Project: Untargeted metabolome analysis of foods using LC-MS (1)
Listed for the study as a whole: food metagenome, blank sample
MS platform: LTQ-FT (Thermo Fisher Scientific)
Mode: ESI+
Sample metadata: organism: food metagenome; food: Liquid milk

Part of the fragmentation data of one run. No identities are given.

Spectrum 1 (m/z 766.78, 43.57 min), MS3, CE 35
748.982   100, 724.128   48, 758.104   15, 687.368   14, 650.776   14, 741.940   11, 753.719   8, 744.536   8, 717.471   7, 730.138   7, 737.956   7, 740.045   6, 671.427   5, 726.068   4, 725.309   4, 711.651   4

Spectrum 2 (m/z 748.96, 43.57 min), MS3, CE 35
724.087   100, 717.156   98, 687.090   92, 650.599   75, 712.812   32, 721.006   32, 680.354   22, 718.052   15, 718.984   15, 587.594   15, 692.515   14, 620.832   13, 646.962   13, 740.672   12, 675.992   11, 582.744   8, 730.567   7, 451.268   5, 560.287   5, 535.545   4, 697.004   4

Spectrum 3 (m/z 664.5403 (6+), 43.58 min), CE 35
613.541   100, 748.921   89, 766.760   62, 724.176   50, 599.364   46, 920.514   45, 965.287   44, 687.376   33, 916.022   32, 650.714   31, 461.013   25, 579.511   18, 867.212   17, 717.189   17, 1962.830   17, 1972.064   15, 1021.999   13, 1903.749   13, 921.476   13, 676.401   12, 916.633   12, 998.203   10

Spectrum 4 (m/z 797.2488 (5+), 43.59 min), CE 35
766.779   100, 748.976   69, 1021.983   60, 920.541   37, 965.355   36, 998.416   30, 724.192   20, 1996.242   18, 916.140   14, 921.670   11, 717.222   10, 687.431   9, 650.658   9, 1938.326   9, 867.221   8, 460.864   7, 676.450   6, 991.504   6, 496.510   6, 945.904   5, 749.973   4

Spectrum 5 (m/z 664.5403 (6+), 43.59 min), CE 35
613.624   100, 749.123   81, 766.865   68, 965.389   35, 599.461   32, 724.266   29, 920.479   29, 461.067   24, 916.223   22, 687.496   17, 921.545   14, 651.008   13, 1980.578   11, 998.273   11, 717.263   10, 1022.200   9, 916.838   9, 579.599   8, 496.479   8, 633.098   8, 676.466   8, 867.127   7

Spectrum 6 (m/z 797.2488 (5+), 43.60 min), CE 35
766.761   100, 749.027   67, 1022.094   54, 965.330   47, 920.517   39, 998.436   36, 724.246   28, 916.249   18, 921.505   14, 687.548   12, 867.285   12, 717.248   12, 1976.179   11, 650.742   9, 1973.273   9, 991.532   7, 945.820   7, 461.077   7, 676.381   6, 1977.905   6, 496.464   5, 1968.668   4

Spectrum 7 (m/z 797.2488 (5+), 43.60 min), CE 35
1980.534   100, 748.729   78, 766.548   69, 1021.673   59, 965.137   53, 920.519   41, 1975.745   27, 1960.777   25, 998.085   24, 916.147   22, 723.884   22, 1966.303   19, 1988.430   12, 460.894   12, 867.122   11, 717.121   10, 991.646   10, 620.587   7, 1995.548   7, 814.948   6, 1947.042   6, 1992.943   6

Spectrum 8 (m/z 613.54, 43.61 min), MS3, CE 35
599.409   100, 579.540   22, 573.737   20, 601.133   12, 593.883   9, 376.451   8, 431.855   7, 572.294   6, 582.835   6, 602.880   5

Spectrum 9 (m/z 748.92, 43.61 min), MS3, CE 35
716.963   100, 724.310   89, 650.575   80, 675.297   15, 610.439   13, 687.275   13, 717.996   13, 656.567   8, 703.033   7, 536.568   7, 566.525   6, 652.988   5, 551.137   5, 720.224   5, 517.909   5, 551.932   5

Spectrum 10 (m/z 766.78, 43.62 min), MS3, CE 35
748.873   100, 724.237   44, 687.405   35, 753.680   13, 717.271   12, 677.895   10, 734.503   9, 738.728   8, 729.222   7, 645.357   7, 663.183   6, 740.476   6, 751.543   6, 668.236   5, 606.522   5, 746.751   5, 709.240   5

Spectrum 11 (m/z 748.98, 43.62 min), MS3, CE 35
724.107   100, 687.405   83, 717.450   40, 729.120   24, 738.059   24, 680.428   20, 650.471   18, 712.950   11, 733.116   11, 688.213   9, 654.466   9, 725.550   8, 605.472   7, 675.520   7, 720.887   6, 423.592   5, 713.934   5, 620.838   5, 697.431   5, 700.122   4

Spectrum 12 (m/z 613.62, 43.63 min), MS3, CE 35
599.401   100, 579.604   36, 520.754   10, 601.254   5, 594.049   5, 526.807   4, 554.981   4

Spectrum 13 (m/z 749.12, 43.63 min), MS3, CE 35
724.253   100, 717.198   88, 650.686   52, 687.452   51, 720.715   13, 583.007   8, 715.205   7, 671.688   7, 678.843   7, 740.198   6, 734.922   6, 514.314   5, 658.708   5, 423.620   5, 718.026   4, 730.058   4

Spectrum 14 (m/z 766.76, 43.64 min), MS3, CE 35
748.907   100, 724.191   60, 687.569   36, 717.122   28, 738.050   16, 742.147   11, 758.057   10, 693.063   8, 734.733   8, 688.567   7, 749.874   7, 738.799   6, 680.281   5, 650.634   5, 719.991   4

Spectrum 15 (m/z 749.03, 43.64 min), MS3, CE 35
724.084   100, 717.210   56, 687.653   27, 709.768   13, 650.887   11, 712.312   9, 702.618   9, 700.944   8, 736.105   8, 620.668   7, 708.027   7, 726.096   5, 676.081   5, 652.532   4, 519.813   4, 682.995   4

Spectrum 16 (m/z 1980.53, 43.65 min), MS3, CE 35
1971.705   100, 1956.858   70, 1919.490   36, 1914.853   33, 1964.260   27, 1953.296   26, 1977.547   23, 1961.214   18, 1938.285   18, 1941.178   18, 1833.502   16, 1943.880   14, 1764.113   14, 1910.003   13, 1974.483   11, 1889.502   10, 1948.281   10, 1958.796   9, 1921.898   9, 1931.372   8, 1837.480   7, 1933.857   7

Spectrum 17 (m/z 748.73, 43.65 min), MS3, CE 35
687.219   100, 717.216   92, 737.789   45, 724.049   38, 705.891   35, 680.223   35, 711.357   29, 691.795   29, 682.976   27, 707.480   26, 716.343   22, 681.277   22, 702.586   20, 394.028   17, 712.762   16, 676.368   15, 740.760   15, 695.866   12, 709.987   9, 687.913   8, 231.201   7, 287.295   5

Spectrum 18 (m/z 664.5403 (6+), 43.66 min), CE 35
613.661   100, 766.874   99, 749.138   88, 599.463   42, 920.504   36, 965.691   30, 687.518   22, 724.052   22, 650.759   21, 921.538   21, 461.025   20, 724.709   14, 916.812   13, 916.117   13, 676.474   13, 867.330   11, 579.573   10, 1925.192   10, 717.085   9, 1951.733   9, 633.123   8, 756.890   7

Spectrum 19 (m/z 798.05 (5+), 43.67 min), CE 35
766.829   100, 749.071   90, 1022.094   62, 920.560   37, 965.390   36, 724.238   32, 998.601   30, 916.253   25, 1994.077   22, 997.990   15, 921.540   14, 717.395   12, 867.200   10, 650.846   10, 687.534   9, 460.948   8, 991.561   7, 1991.341   6, 496.510   6, 778.458   5, 1995.089   5, 762.379   5

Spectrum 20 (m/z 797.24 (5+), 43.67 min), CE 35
766.484   100, 748.711   72, 920.570   44, 1021.763   35, 998.043   31, 778.129   31, 829.675   28, 762.191   26, 724.013   24, 753.832   20, 1974.714   19, 1925.047   18, 965.123   18, 1979.165   16, 942.169   15, 1888.432   15, 1929.941   14, 1994.381   12, 991.591   11, 866.929   10, 730.816   10, 717.028   9

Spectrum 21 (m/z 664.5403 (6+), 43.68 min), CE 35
613.553   100, 1926.769   96, 766.855   92, 1964.102   87, 1990.274   68, 1976.885   45, 965.213   38, 1987.893   36, 748.779   34, 1980.233   33, 1922.001   30, 867.208   27, 1946.445   26, 1950.548   25, 599.295   24, 724.141   22, 998.051   22, 1995.727   21, 650.725   21, 1022.187   20, 687.759   20, 1974.259   20

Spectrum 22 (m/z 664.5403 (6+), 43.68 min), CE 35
613.705   100, 749.063   85, 766.913   84, 599.509   43, 1997.503   41, 920.510   36, 724.286   32, 916.439   32, 965.620   27, 687.524   25, 461.013   18, 717.317   17, 921.505   15, 650.646   14, 1972.245   11, 867.374   11, 676.434   9, 998.252   8, 496.568   8, 579.549   8, 965.009   7, 1022.222   7

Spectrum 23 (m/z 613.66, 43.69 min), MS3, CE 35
599.350   100, 579.595   61, 574.033   46, 520.706   17, 550.380   16, 555.104   15, 602.828   13, 601.158   12, 576.205   11, 583.296   10, 600.305   9, 580.483   9, 603.636   6, 295.128   5

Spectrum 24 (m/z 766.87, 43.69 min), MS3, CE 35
749.191   100, 687.660   24, 717.260   23, 724.242   20, 748.580   16, 751.619   9, 744.777   9, 650.702   7, 741.979   7, 706.287   7, 738.926   6, 746.704   6, 753.931   6, 663.985   5, 712.164   5, 696.017   4, 752.463   4

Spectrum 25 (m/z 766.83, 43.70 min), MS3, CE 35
748.884   100, 723.985   56, 749.593   18, 700.842   12, 724.705   12, 738.658   10, 758.448   10, 751.134   9, 650.503   9, 717.449   9, 742.507   7, 716.766   7, 705.595   7, 550.488   7, 757.767   6, 682.772   5, 676.484   5, 668.420   5, 687.710   4, 734.179   4, 620.254   4

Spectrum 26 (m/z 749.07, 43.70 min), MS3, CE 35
650.740   100, 724.117   76, 687.129   56, 717.081   52, 713.896   19, 680.813   14, 687.830   13, 740.240   13, 737.676   9, 710.442   8, 718.948   7, 719.970   7, 733.603   6, 712.817   5, 658.689   5, 294.761   5, 620.672   5

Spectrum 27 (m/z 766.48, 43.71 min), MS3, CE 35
748.763   100, 737.535   43, 724.171   31, 620.508   30, 750.016   20, 295.127   12, 519.243   12, 734.659   11, 576.721   8, 752.650   7, 694.748   6, 536.343   4

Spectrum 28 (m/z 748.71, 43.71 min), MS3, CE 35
650.504   100, 716.974   92, 653.586   43, 720.623   39, 687.384   26, 626.967   25, 362.299   22, 267.036   20, 654.813   12, 728.357   11, 729.325   11, 612.376   7, 706.312   7, 327.389   6

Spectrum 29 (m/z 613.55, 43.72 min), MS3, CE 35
599.326   100, 544.449   35, 326.184   30, 583.457   14, 301.100   13

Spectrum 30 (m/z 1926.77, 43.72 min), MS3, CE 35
1793.339   100, 1720.818   74, 1842.928   65, 1887.355   65, 1918.941   46, 1886.539   45, 1856.329   44, 1895.969   43, 1912.083   40, 1889.931   34, 1872.031   29, 1863.074   26, 1826.261   26, 1835.696   23, 1909.434   21, 1877.629   19, 1922.091   19, 1862.179   18, 1812.031   16, 1684.009   16, 1685.420   14, 1806.191   14

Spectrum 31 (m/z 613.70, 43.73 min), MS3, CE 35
599.384   100, 579.547   15

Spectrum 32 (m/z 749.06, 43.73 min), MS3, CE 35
724.235   100, 650.719   67, 717.170   33, 712.767   29, 716.358   15, 682.171   15, 687.668   15, 729.022   15, 725.990   13, 721.294   13, 713.952   12, 680.554   11, 621.207   11, 519.438   10, 672.754   6, 736.116   6, 665.159   6, 305.463   6, 295.303   6, 683.281   5

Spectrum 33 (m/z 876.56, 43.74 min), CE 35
829.638   100, 753.741   86, 805.580   53, 762.249   52, 828.201   40, 838.866   39, 802.490   38, 832.035   37, 803.174   29, 806.365   29, 841.606   26, 847.931   25, 860.521   23, 734.745   23, 759.682   21, 862.633   21, 826.019   20, 670.431   20, 754.464   18, 854.492   18, 751.296   17, 795.024   16

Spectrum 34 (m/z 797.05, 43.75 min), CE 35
778.103   100, 753.811   58, 761.917   45, 775.457   42, 762.683   20, 670.554   14, 757.050   14, 730.123   12, 782.968   10, 663.938   10, 730.769   7, 756.419   7, 760.399   6, 505.275   6, 780.506   6, 571.908   6, 779.366   6, 660.801   5, 754.841   5, 743.084   5, 666.206   5, 592.390   5

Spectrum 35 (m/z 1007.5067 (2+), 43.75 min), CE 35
1599.765   100, 1600.772   79, 415.345   25, 905.769   23, 1987.297   20, 896.776   17, 1976.666   14, 1468.862   14, 1914.037   12, 1581.657   11, 845.492   11, 1991.757   10, 1886.925   9, 1266.632   9, 1941.644   9, 1968.736   9, 989.631   8, 1972.030   8, 1479.595   8, 1926.809   8, 1689.804   8, 1138.564   8

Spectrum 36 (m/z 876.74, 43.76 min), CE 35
829.631   100, 761.865   31, 670.539   25, 838.474   21, 802.450   19, 805.495   17, 825.356   16, 762.797   16, 862.806   16, 786.504   14, 849.548   13, 828.298   12, 730.419   11, 655.150   10, 830.625   10, 757.136   9, 835.837   8, 799.867   8, 772.115   8, 835.234   7, 621.181   7, 859.382   7

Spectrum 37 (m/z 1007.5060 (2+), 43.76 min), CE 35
1599.760   100, 1600.954   17, 905.560   16, 896.597   14, 415.332   13, 989.618   11, 1689.805   10, 951.077   10, 1479.636   9, 845.584   9, 1998.488   8, 1468.734   8, 1581.755   7, 839.938   6, 1389.732   6, 887.660   5, 1275.622   5, 1138.528   5, 1582.846   4, 1999.532   4, 1388.814   4

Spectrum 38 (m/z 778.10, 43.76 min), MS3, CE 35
707.887   100, 756.870   76, 559.563   72, 752.683   22, 757.539   20, 758.910   20, 548.173   14

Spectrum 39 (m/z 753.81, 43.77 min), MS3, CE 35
730.768   100, 687.975   56, 707.666   12

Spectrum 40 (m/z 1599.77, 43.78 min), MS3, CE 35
1581.795   100, 1388.576   53, 1582.729   42, 1563.705   34, 1275.648   29, 1178.540   21, 814.379   20, 1142.919   14, 1371.052   13, 1389.794   12, 708.656   12, 1555.886   11, 1025.454   11, 1247.599   10, 990.598   9, 809.525   9, 1219.592   8, 1007.374   8, 1153.673   8, 1121.595   8, 791.342   8, 491.828   7

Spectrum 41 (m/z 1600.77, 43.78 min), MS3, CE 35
1581.777   100, 1389.751   96, 1388.734   82, 1582.787   68, 1563.783   62, 1564.791   48, 1565.982   35, 1555.954   34, 1275.440   33, 1371.500   32, 1153.815   28, 1276.231   27, 1546.493   26, 1065.600   25, 1583.903   23, 1326.705   22, 1229.578   22, 1178.348   21, 1482.492   20, 1170.528   20, 990.236   19, 1571.751   19

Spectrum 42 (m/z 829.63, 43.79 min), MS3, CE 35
762.093   100, 612.327   28, 467.347   26, 516.943   19, 309.140   11, 795.231   8, 747.195   6

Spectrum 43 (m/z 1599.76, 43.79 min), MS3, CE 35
1581.791   100, 1388.586   96, 1582.748   68, 1564.790   53, 1121.510   38, 1178.649   33, 1554.877   31, 1326.623   26, 1153.609   24, 1116.264   24, 1275.543   23, 1353.455   23, 1397.693   23, 1479.914   23, 1221.665   22, 1563.579   20, 955.507   20, 1451.634   20, 1355.827   20, 1084.613   20, 1085.625   19, 686.388   19

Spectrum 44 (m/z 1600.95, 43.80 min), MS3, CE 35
1564.961   100, 1582.316   75, 1582.977   59, 1556.853   51, 1389.836   50, 1388.889   50, 1583.958   38, 1548.080   38, 649.372   37, 1390.870   36, 1581.450   30, 906.798   28, 547.424   27, 1151.684   26, 1468.747   24, 1281.531   23, 799.211   23, 1140.743   22, 1538.654   21, 1333.154   18, 1055.714   17, 1240.716   16

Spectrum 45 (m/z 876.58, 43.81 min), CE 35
786.427   100, 754.003   78, 839.779   74, 829.576   60, 803.327   52, 802.635   51, 862.589   40, 754.851   37, 864.988   36, 670.505   34, 712.382   33, 787.345   29, 826.858   29, 713.687   27, 824.940   26, 825.709   26, 757.153   26, 758.206   25, 761.997   24, 861.016   23, 664.180   22, 830.335   20

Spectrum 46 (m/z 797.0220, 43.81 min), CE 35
778.019   100, 762.132   71, 753.712   57, 780.579   29, 670.134   20, 757.091   20, 775.411   19, 664.059   12, 733.779   10, 782.669   10, 778.687   10, 668.428   9, 730.247   9, 763.571   8, 748.610   7, 700.517   7, 783.325   7, 516.987   6, 734.699   6, 784.345   5, 779.514   5, 732.458   5

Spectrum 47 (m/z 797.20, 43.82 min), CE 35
778.160   100, 753.897   78, 762.144   61, 775.715   49, 766.485   34, 748.825   28, 757.116   20, 763.098   16, 730.395   15, 783.124   12, 758.209   10, 711.481   10, 731.298   9, 773.445   8, 779.504   8, 759.703   7, 743.975   7, 755.131   7, 681.100   7, 559.738   7, 671.546   6, 787.053   5

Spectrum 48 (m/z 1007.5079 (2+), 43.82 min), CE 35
1599.736   100, 1600.790   63, 1987.681   60, 896.851   25, 415.262   20, 845.673   16, 1479.786   16, 1971.634   15, 1997.574   14, 1968.688   11, 1690.768   11, 951.295   11, 906.153   9, 905.486   9, 1923.012   9, 989.589   8, 1275.541   8, 1582.727   8, 1389.669   8, 867.879   7, 1581.731   7, 1689.782   7

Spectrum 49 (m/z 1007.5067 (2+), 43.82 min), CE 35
1599.773   100, 1940.248   18, 1600.753   18, 415.327   16, 1963.699   15, 896.473   14, 905.531   13, 1479.642   13, 1994.452   12, 951.168   12, 1581.740   11, 1689.821   10, 1266.550   9, 1275.701   8, 1979.958   8, 1468.815   8, 1138.585   6, 1389.710   6, 1987.646   6, 1582.732   6, 1367.764   5, 1206.562   5

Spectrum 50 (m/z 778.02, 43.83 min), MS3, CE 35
757.244   100, 753.545   78, 734.052   55, 711.457   49, 332.467   5

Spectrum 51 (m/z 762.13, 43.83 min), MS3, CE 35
583.770   100, 631.489   64, 729.960   42, 632.796   19

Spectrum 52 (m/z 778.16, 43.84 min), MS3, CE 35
730.118   100, 756.787   34, 635.249   21, 760.250   20, 753.512   16, 748.537   11, 732.964   6, 717.636   5

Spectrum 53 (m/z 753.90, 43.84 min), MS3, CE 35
730.523   100, 721.997   51, 694.329   29, 734.368   23, 707.643   14, 711.401   11, 708.367   10, 551.831   9

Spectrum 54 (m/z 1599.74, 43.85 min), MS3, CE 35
1582.024   100, 1388.816   66, 852.493   51, 1563.947   37, 1153.982   33, 1486.668   30, 1493.621   29, 1546.648   29, 1275.629   27, 923.317   25, 942.380   25, 1042.708   23, 1251.607   22, 1106.595   22, 1545.765   20, 1367.795   20, 1361.607   20, 1535.626   19, 1050.804   19, 984.596   18, 809.505   18, 1471.415   18

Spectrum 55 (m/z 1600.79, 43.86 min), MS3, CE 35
1581.992   100, 1388.747   69, 1389.870   56, 1563.852   55, 1582.871   55, 1564.477   29, 1153.682   24, 1565.279   22, 1436.738   21, 1266.878   19, 1065.552   18, 540.136   18, 925.286   15, 1370.827   15, 1025.700   15, 1390.721   14, 1583.825   14, 1275.783   14, 1353.985   14, 1555.521   13, 814.713   13, 1121.469   12

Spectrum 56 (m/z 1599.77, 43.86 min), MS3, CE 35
1388.899   100, 1581.988   65, 1583.068   50, 1436.645   38, 1337.756   30, 1554.449   28, 896.153   27, 1581.317   27, 1047.403   26, 1096.739   25, 1370.978   23, 1238.058   23, 568.047   22, 1124.776   21, 1312.678   19, 1563.889   18, 649.595   18, 1470.482   16, 1103.477   15, 1136.404   15, 1564.705   15, 882.574   15

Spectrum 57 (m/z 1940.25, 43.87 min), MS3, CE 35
1886.281   100, 1929.807   18, 1828.524   14, 1935.274   13, 1930.938   10, 1867.145   8, 1089.407   8, 1848.458   8, 1936.737   8, 1700.427   7, 1928.507   6, 1873.311   6, 1913.094   5, 1763.143   5, 1910.376   5, 1807.571   4, 1825.481   4

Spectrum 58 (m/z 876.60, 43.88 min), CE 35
803.027   100, 730.806   49, 830.393   42, 751.904   34, 415.185   31, 809.653   30, 844.184   26, 763.008   23, 672.258   17, 796.490   17, 757.501   17, 762.396   16, 839.013   15, 853.252   14, 825.882   14, 695.877   14, 788.331   12, 784.910   10, 458.833   10, 345.418   9, 536.270   9, 858.710   8

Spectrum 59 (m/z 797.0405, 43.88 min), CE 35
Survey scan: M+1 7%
753.839   100, 778.032   96, 762.001   94, 757.267   31, 775.675   29, 780.929   28, 756.260   27, 730.325   24, 670.493   21, 734.703   17, 765.153   16, 762.753   16, 755.078   16, 571.991   13, 708.505   13, 711.378   12, 695.939   10, 698.690   10, 734.032   9, 778.959   8, 467.479   8, 779.594   8

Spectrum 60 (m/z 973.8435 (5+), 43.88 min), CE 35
1999.478   100, 1958.684   93, 1142.422   82, 941.863   76, 1088.799   66, 893.318   61, 1310.095   45, 1255.769   44, 1954.367   34, 1998.064   31, 1360.704   30, 1980.536   29, 1780.158   28, 912.618   27, 1222.529   25, 1953.663   23, 802.605   20, 1949.865   20, 1143.423   19, 1973.343   18, 1075.881   17, 937.674   17

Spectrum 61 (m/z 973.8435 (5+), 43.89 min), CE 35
1941.374   100, 1942.542   85, 1984.117   41, 1933.532   36, 1965.317   36, 1986.864   32, 1949.723   27, 1997.757   26, 1310.630   23, 1957.636   22, 1142.565   22, 1989.664   22, 1255.948   20, 1954.482   19, 960.318   18, 762.197   18, 1948.205   18, 1991.819   17, 1223.321   16, 1982.457   16, 802.317   15, 913.407   15

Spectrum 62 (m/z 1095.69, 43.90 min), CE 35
1058.590   100, 1083.120   81, 739.054   80, 1082.358   73, 418.369   53, 1024.697   42, 1076.464   42, 734.372   35, 852.404   31, 534.422   25, 586.667   14, 973.002   9

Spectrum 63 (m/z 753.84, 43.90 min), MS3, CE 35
730.507   100, 707.881   78, 708.811   70, 731.948   9
